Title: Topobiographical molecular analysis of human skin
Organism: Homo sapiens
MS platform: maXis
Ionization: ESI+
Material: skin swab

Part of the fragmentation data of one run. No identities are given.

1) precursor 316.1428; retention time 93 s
149.058 999
105.032 310
177.089 304
150.061 86
215.017 55
123.046 49
178.092 45
299.131 45

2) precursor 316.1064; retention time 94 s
149.058 999
177.089 291
105.032 272
150.060 110
106.035 79

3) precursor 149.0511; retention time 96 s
105.033 999
126.042 135
111.977 129
107.036 116
132.006 116
147.049 116
106.032 104

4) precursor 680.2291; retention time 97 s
365.133 999
337.102 547
366.138 167
338.103 110
367.139 67
339.108 59

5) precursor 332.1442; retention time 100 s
149.058 999
150.061 143
105.032 137

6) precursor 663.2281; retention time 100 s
365.134 999
366.137 227
321.200 144
337.100 106
539.668 106
645.520 91
160.087 87
289.944 87
310.928 87
367.293 87

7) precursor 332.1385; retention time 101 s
149.058 999
105.033 299
150.062 159
106.033 46

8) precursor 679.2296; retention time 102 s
365.134 999
337.102 612
366.135 372
338.107 116
367.139 64

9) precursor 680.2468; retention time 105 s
365.134 999
337.103 586
366.139 174
338.106 124
367.139 40

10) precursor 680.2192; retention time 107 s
365.134 999
337.103 522
366.137 229
338.106 185
367.144 45

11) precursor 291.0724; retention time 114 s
139.037 999
123.044 554
165.053 397
147.043 309
140.042 187
135.043 128
124.045 122
137.016 116
273.074 116
169.048 105

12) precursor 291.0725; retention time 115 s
139.037 999
123.042 451
165.055 273
207.062 180
147.043 115
169.050 72
249.073 63
250.073 59
141.043 57
151.037 56

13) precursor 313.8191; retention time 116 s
149.058 999
105.031 298
177.088 149
150.062 82
129.062 49
106.035 44

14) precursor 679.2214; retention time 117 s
365.133 999
337.102 597
366.135 265
338.107 102
367.139 58

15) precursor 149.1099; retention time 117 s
105.031 999
106.038 212
123.036 199
119.042 178
130.013 171
147.059 171
123.073 157
139.056 157
121.026 144
97.059 137

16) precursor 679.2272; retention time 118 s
365.133 999
337.103 513
366.137 329
338.106 139
367.139 56

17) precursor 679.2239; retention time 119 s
365.134 999
337.103 628
366.136 251
338.105 132
367.139 65

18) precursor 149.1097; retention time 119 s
105.032 999
127.046 143
141.964 143
103.048 137
113.963 132
124.986 132
128.019 121
132.999 121
134.969 115
125.002 104

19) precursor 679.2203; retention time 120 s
365.133 999
337.101 457
366.137 210
338.104 97

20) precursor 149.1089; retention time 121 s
105.032 999
131.999 300
140.023 147
147.047 142
104.038 131
149.108 115
123.040 109
124.108 104
124.975 104

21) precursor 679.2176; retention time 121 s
365.134 999
337.103 449
366.137 278
338.105 197
339.098 48
367.141 45

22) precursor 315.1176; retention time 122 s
149.058 999
105.032 307
177.089 251
150.060 121
106.034 87
178.093 56

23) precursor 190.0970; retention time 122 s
144.100 999
129.088 286
118.085 267
145.103 219
121.969 83
166.979 76
172.100 69
183.029 69
115.050 62
149.030 62

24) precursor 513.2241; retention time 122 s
365.134 999
366.139 460
367.137 161
171.098 91
174.077 70
346.099 70
502.224 70
201.048 65
91.056 60
322.133 60

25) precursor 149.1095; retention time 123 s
105.032 999
117.090 260
130.008 211
139.048 204
109.067 190
106.037 183
107.089 183
130.096 155
131.999 155
113.959 141

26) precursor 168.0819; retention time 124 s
149.115 999
150.119 280
131.104 279
141.052 224
117.090 165
126.029 83
132.110 79
112.043 76
165.042 70
143.994 60

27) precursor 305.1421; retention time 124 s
137.059 999
122.033 300
138.059 180
285.214 145
252.996 130
300.175 130
189.988 125
138.038 120
132.097 115
175.086 115

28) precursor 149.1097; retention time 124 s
105.032 999
117.088 327
131.104 303
106.034 224
112.042 176
109.103 145
121.101 127
147.117 127
106.049 121
132.000 115

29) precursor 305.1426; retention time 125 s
137.058 999
285.278 426
138.060 417
122.038 343
152.061 187
155.125 182
273.111 135
103.038 130
174.037 126
120.081 113

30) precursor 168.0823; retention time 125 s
149.115 999
150.118 238
117.090 220
131.104 182
111.006 109
159.085 59
166.143 54
132.109 52
121.047 44
